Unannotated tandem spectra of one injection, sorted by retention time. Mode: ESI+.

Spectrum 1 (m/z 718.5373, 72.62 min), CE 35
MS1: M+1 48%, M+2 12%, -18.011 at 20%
m/z (Th);INTENSITY %
577.6109;100

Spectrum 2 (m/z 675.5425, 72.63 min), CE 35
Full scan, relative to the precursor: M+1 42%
m/z (Th);INTENSITY %
401.2606;39
474.2074;22
553.7628;26
596.2772;13
598.4387;21
614.1641;33
634.2736;68
647.1047;47
656.2798;30
657.4094;100

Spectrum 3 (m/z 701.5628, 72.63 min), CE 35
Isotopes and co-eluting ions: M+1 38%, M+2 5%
m/z (Th);INTENSITY %
365.3328;100
417.9601;13
487.4940;13
515.1387;16
548.3057;21
551.3456;16
631.3723;23
682.5015;17
683.4234;25
692.5475;26

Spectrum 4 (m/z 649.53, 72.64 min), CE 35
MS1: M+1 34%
m/z (Th);INTENSITY %
184.0216;100
443.3151;4
487.4624;27
532.0312;4
603.3234;3
607.9706;7
628.9164;9
631.3560;37
632.3008;4
641.1069;5

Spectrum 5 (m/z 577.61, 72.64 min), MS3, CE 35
m/z (Th);INTENSITY %
163.2114;12
221.2067;8
239.0714;63
247.1996;23
265.3424;100
266.8932;10
285.5916;12
296.8891;8
454.7163;16
503.7062;37

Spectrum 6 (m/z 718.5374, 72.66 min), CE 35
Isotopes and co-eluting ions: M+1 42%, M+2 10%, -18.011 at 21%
m/z (Th);INTENSITY %
577.4985;100

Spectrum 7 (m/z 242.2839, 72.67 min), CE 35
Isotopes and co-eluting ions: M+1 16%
m/z (Th);INTENSITY %
70.8921;63
84.9578;66
154.0084;5
179.9920;8
215.2213;8
221.8513;29
224.1715;100

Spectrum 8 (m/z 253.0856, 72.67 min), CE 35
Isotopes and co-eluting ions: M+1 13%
m/z (Th);INTENSITY %
102.9296;8
129.0645;17
151.0679;100
152.1434;13
178.9572;11
194.9487;8
197.0084;15
225.0986;11
235.1936;32
238.0681;31

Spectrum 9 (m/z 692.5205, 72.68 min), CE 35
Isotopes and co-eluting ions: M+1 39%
m/z (Th);INTENSITY %
551.5338;100

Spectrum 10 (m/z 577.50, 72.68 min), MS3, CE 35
m/z (Th);INTENSITY %
205.1057;8
237.1744;6
239.0763;57
247.1913;20
265.3181;100
266.2786;8
267.2167;10
321.2332;7
339.2738;6
503.6252;20

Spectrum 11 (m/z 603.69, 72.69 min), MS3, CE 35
m/z (Th);INTENSITY %
205.1496;6
247.2249;32
265.3321;100
285.5051;6
303.4937;6
321.4222;5
339.2737;29
394.8592;12
529.7623;12
547.6231;4

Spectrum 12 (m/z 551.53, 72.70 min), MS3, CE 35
m/z (Th);INTENSITY %
165.2601;26
221.2106;66
239.1708;100
257.6605;36
313.3016;10

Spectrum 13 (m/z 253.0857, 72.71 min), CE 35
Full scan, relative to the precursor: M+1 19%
m/z (Th);INTENSITY %
141.1019;5
147.1048;6
150.9837;100
169.0849;5
197.0863;14
212.1426;4
225.2134;16
235.2698;15
238.1610;14
251.1731;6

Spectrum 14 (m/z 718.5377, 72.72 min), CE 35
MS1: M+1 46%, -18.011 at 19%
m/z (Th);INTENSITY %
576.9858;17
577.6111;100

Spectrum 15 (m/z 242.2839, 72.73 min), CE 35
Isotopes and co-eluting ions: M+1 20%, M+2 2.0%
m/z (Th);INTENSITY %
84.9640;100
141.8680;13
189.2184;41
196.0425;8
200.8606;10
224.1665;59
225.1883;45

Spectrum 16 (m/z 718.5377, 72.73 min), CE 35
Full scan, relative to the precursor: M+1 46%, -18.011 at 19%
m/z (Th);INTENSITY %
577.5225;100
578.4958;67

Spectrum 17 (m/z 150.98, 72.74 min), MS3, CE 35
m/z (Th);INTENSITY %
123.2921;100
147.0298;100

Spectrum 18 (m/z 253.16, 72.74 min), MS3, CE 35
m/z (Th);INTENSITY %
151.0279;100

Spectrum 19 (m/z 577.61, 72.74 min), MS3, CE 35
m/z (Th);INTENSITY %
165.3870;7
239.2283;43
247.2970;45
265.2799;100
312.5389;7
321.5925;17
339.3392;6
485.4696;6
503.6463;38
521.4516;17

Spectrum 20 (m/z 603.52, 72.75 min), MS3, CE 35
m/z (Th);INTENSITY %
247.3441;35
262.4794;3
265.2110;100
321.3146;23
337.3746;4
417.5063;12
436.2171;6
529.5024;7
548.2056;7

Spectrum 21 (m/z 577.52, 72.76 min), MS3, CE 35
m/z (Th);INTENSITY %
191.3836;22
215.1011;26
238.9257;26
265.3306;100
303.3187;24

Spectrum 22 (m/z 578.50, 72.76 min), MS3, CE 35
m/z (Th);INTENSITY %
220.6931;14
237.3371;11
239.1504;66
247.2680;24
265.3450;100
266.2919;28
267.0059;14
321.2834;21
503.5767;39
504.4777;31

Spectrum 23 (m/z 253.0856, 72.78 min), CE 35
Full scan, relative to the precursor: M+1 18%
m/z (Th);INTENSITY %
128.9728;10
141.1508;6
150.9473;100
152.0435;7
178.9471;7
185.1428;5
225.2172;16
235.1766;9
238.0269;34
239.2870;10

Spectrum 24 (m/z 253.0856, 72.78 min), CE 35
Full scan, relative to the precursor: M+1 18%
m/z (Th);INTENSITY %
128.9870;9
150.9679;100
152.0165;16
179.0873;7
225.1639;13
226.1339;5
238.1114;23
239.2137;8

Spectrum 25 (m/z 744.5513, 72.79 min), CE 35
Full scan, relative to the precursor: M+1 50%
m/z (Th);INTENSITY %
603.6450;100

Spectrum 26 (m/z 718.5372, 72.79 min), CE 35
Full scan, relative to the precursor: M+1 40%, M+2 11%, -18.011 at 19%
m/z (Th);INTENSITY %
577.5159;100
578.6287;66

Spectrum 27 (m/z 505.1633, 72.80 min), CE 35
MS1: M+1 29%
m/z (Th);INTENSITY %
171.1922;6
193.2403;5
253.1161;100
310.2151;6
343.3714;6
363.2021;16
447.4456;5
459.2190;7
486.4081;7
487.3246;15

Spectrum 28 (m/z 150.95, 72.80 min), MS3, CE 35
m/z (Th);INTENSITY %
107.1995;55
133.0640;100

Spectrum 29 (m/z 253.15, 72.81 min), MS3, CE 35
m/z (Th);INTENSITY %
184.8428;100

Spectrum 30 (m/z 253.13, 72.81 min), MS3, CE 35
m/z (Th);INTENSITY %
151.0477;100
167.3443;4
180.2456;4
189.0545;3
197.1273;5
225.1676;12
235.0584;4
238.1071;48

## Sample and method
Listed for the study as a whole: food metagenome, blank sample
Acquired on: LTQ-FT (Thermo Fisher Scientific)
This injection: organism: food metagenome; food: Cheeses (processed)
Dataset: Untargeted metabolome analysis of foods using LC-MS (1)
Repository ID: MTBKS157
